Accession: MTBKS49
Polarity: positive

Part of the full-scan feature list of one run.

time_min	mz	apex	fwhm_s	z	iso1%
15.62	963.591	3.6e1	8	-	-
15.62	646.392	3.0e1	7	-	-
15.63	663.376	6.5e1	3	-	-
15.63	675.429	6.3e1	17	-	-
15.63	736.460	5.9e1	6	-	-
15.63	741.421	5.6e1	4	-	-
15.63	706.431	3.4e1	9	-	-
15.63	655.392	2.6e1	7	-	-
15.64	822.593	7.6e1	10	-	-
15.64	728.450	7.3e1	4	-	-
15.64	758.558	6.7e1	2	-	-
15.64	765.436	5.2e1	9	-	-
15.64	696.430	3.5e1	4	-	-
15.64	793.493	2.7e1	3	-	-
15.64	767.450	6.7e1	14	-	-
15.64	417.227	4.3e1	7	2	53
15.64	755.445	3.9e1	7	-	-
15.64	631.388	3.6e1	10	-	-
15.64	585.447	2.8e1	7	-	-
15.64	962.567	2.5e1	6	-	-
15.65	597.477	6.4e1	13	-	-
15.65	489.345	4.6e1	8	-	-
15.65	529.382	4.2e1	11	-	-
15.65	766.451	3.6e1	4	-	-
15.65	959.584	2.8e1	4	-	-
15.65	788.464	2.7e1	5	-	-
15.65	958.641	2.4e1	5	-	-
15.66	733.445	9.8e1	10	1	60
15.66	670.286	5.7e1	3	-	-
15.66	807.484	5.3e1	7	-	-
15.66	759.545	5.0e1	14	-	-
15.66	734.438	4.8e1	5	-	-
15.66	723.448	4.6e1	5	-	-
15.66	818.514	3.8e1	9	-	-
15.66	823.597	3.3e1	10	-	-
15.66	491.365	3.1e1	9	-	-
15.66	716.196	3.0e1	11	-	-
15.67	802.520	7.3e1	9	-	-
15.67	693.406	6.8e1	15	-	-
15.67	571.447	6.7e1	4	-	-
15.67	722.457	5.2e1	12	-	-
15.67	229.137	5.1e1	27	-	-
15.67	885.457	4.7e1	10	1	65
15.67	749.414	4.7e1	4	-	-
15.67	803.492	4.5e1	4	-	-
15.67	170.094	3.1e1	12	-	-
15.68	689.417	6.3e1	6	-	-
15.68	531.384	4.9e1	8	-	-
15.68	883.444	4.7e1	10	-	-
15.68	684.205	3.2e1	5	-	-
15.69	733.437	9.2e1	5	-	-
15.69	885.445	5.0e1	7	-	-
15.69	740.502	3.6e1	6	-	-
15.69	963.598	3.2e1	6	-	-
15.70	691.404	8.3e1	10	-	-
15.70	779.525	6.6e1	10	-	-
15.70	690.432	4.9e1	6	-	-
15.70	182.962	4.6e1	9	-	-
15.70	262.246	3.4e1	17	-	-
15.70	785.575	3.0e1	5	-	-
15.71	617.497	7.3e1	4	-	-
15.71	752.470	4.3e1	16	-	-
15.71	695.418	2.4e1	5	-	-
15.71	270.277	2.3e1	8	-	-
15.72	517.381	3.6e1	16	-	-
15.72	138.976	3.2e1	14	-	-
15.72	445.307	3.0e1	7	-	-
15.73	622.270	4.1e1	5	-	-
15.73	749.435	3.3e1	5	-	-
15.73	619.441	2.5e1	3	-	-
15.74	705.436	6.9e1	8	-	-
15.74	688.447	4.5e1	6	-	-
15.74	675.434	4.2e1	11	-	-
15.74	976.560	2.8e1	3	-	-
15.74	317.205	2.5e1	5	-	-
15.75	672.408	6.5e1	6	-	-
15.75	716.495	6.1e1	13	-	-
15.75	578.257	6.0e1	6	-	-
15.75	755.443	4.2e1	3	-	-
15.75	395.214	3.8e1	5	-	-
15.75	637.616	3.6e1	5	-	-
15.75	188.959	3.6e1	13	-	-
15.75	961.571	3.4e1	3	-	-
15.75	775.500	3.1e1	3	-	-
15.75	101.964	2.4e1	4	-	-
15.75	637.258	9.3e1	6	1	46
15.75	606.291	5.2e1	9	-	-
15.75	787.489	3.8e1	4	-	-
15.75	673.421	3.2e1	6	-	-
15.75	614.472	2.5e1	6	-	-
15.75	701.406	2.4e1	5	-	-
15.76	802.507	5.0e1	3	-	-
15.76	102.073	4.9e1	17	-	-
15.76	715.459	4.3e1	3	-	-
15.76	182.958	4.2e1	10	-	-
15.76	712.426	3.8e1	11	-	-
15.76	585.436	3.6e1	6	1	50
15.77	780.517	7.9e1	6	-	-
15.77	781.496	4.7e1	5	-	-
15.78	621.267	7.9e1	13	-	-
15.78	786.477	6.4e1	7	1	60
15.78	472.246	5.0e1	7	-	-
15.78	975.555	3.2e1	6	-	-
15.78	170.095	2.9e1	4	-	-
15.78	827.476	2.8e1	5	1	68
15.78	273.162	2.7e1	3	-	-
15.79	391.278	5.4e1	46	-	-
15.79	608.285	4.6e1	16	-	-
15.79	617.510	3.3e1	7	-	-
15.79	279.155	2.5e1	9	-	-
15.80	591.481	5.4e1	3	-	-
15.80	608.291	4.7e1	10	-	-
15.80	533.363	2.7e1	8	-	-
15.80	878.460	2.7e1	4	-	-
15.81	715.470	5.0e1	4	-	-
15.81	905.488	2.3e1	5	-	-
15.81	529.384	2.3e1	4	-	-
15.82	691.450	5.8e1	2	-	-
15.82	651.436	4.2e1	7	-	-
15.83	785.470	9.8e1	10	-	-
15.83	829.498	7.4e1	5	1	74
15.83	824.543	5.9e1	5	-	-
15.83	711.370	3.8e1	10	-	-
15.83	381.240	2.8e1	4	-	-
15.83	612.452	2.6e1	4	-	-
15.84	784.556	5.8e1	6	-	-
15.84	601.413	5.4e1	4	-	-
15.84	791.500	3.2e1	5	-	-
15.84	961.588	3.0e1	10	-	-
15.84	111.518	3.0e1	7	-	-
15.84	634.417	2.6e1	6	-	-
15.85	317.208	4.4e1	7	-	-
15.85	615.389	3.9e1	6	-	-
15.85	245.878	2.5e1	13	-	-
15.86	650.428	8.2e1	10	-	-
15.86	769.541	7.1e1	10	-	-
15.86	611.450	5.1e1	5	-	-
15.86	583.417	3.9e1	6	-	-
15.86	435.281	3.8e1	5	-	-
15.86	814.512	3.3e1	5	-	-
15.86	184.982	2.7e1	3	-	-
15.86	778.518	7.8e1	7	-	-
15.86	487.235	5.4e1	5	-	-
15.86	786.489	4.4e1	7	-	-
15.86	860.519	2.8e1	3	-	-
15.86	679.383	2.7e1	7	-	-
15.86	962.569	2.6e1	5	-	-
15.86	339.283	2.4e1	5	-	-
15.87	738.526	7.2e1	12	-	-
15.87	170.093	3.0e1	8	-	-
15.87	746.453	2.8e1	4	-	-
15.87	571.463	2.6e1	5	-	-
15.88	550.621	3.8e1	3	-	-
15.88	905.503	3.8e1	3	-	-
15.88	960.656	3.1e1	5	-	-
15.88	791.485	2.6e1	4	-	-
15.88	765.483	2.5e1	4	-	-
15.89	690.461	9.6e1	4	-	-
15.89	731.509	5.2e1	4	-	-
15.89	759.563	3.9e1	5	-	-
15.89	740.510	3.7e1	8	-	-
15.89	190.956	3.6e1	29	-	-
15.89	956.576	3.3e1	6	-	-
15.89	555.517	3.2e1	6	-	-
15.90	742.529	7.4e1	7	-	-
15.90	763.469	6.4e1	6	-	-
15.90	801.450	3.1e1	5	-	-
15.90	182.186	2.7e1	3	-	-
15.91	955.554	7.3e1	7	-	-
15.91	714.459	6.8e1	8	-	-
15.91	739.555	3.2e1	5	-	-
15.91	585.443	2.8e1	8	-	-
15.91	808.568	2.4e1	3	-	-
15.91	754.518	9.1e1	7	-	-
15.91	554.506	7.2e1	5	-	-
15.91	611.457	5.6e1	9	1	45
15.91	826.517	5.0e1	8	-	-
15.91	872.489	4.0e1	6	-	-
15.91	779.521	3.8e1	4	-	-
15.91	489.335	2.5e1	9	-	-
15.91	927.244	2.4e1	4	-	-
15.92	866.510	8.0e1	6	-	-
15.92	738.542	5.8e1	3	-	-
15.92	352.314	5.7e1	5	-	-
15.92	900.531	3.2e1	7	-	-
15.92	171.145	3.1e1	13	-	-
15.92	959.633	3.0e1	5	-	-
15.92	847.441	2.9e1	11	-	-
15.92	669.238	2.3e1	3	-	-
15.93	313.269	8.4e1	5	-	-
15.93	785.480	5.7e1	6	-	-
15.93	507.390	4.6e1	5	-	-
15.94	731.495	5.9e1	13	-	-
15.94	487.243	5.4e1	10	-	-
15.94	872.501	5.1e1	6	-	-
15.94	177.053	4.6e1	22	-	-
15.94	637.265	4.3e1	4	1	52
15.94	945.534	4.2e1	7	-	-
15.94	661.292	3.9e1	4	-	-
15.94	964.576	3.6e1	8	-	-
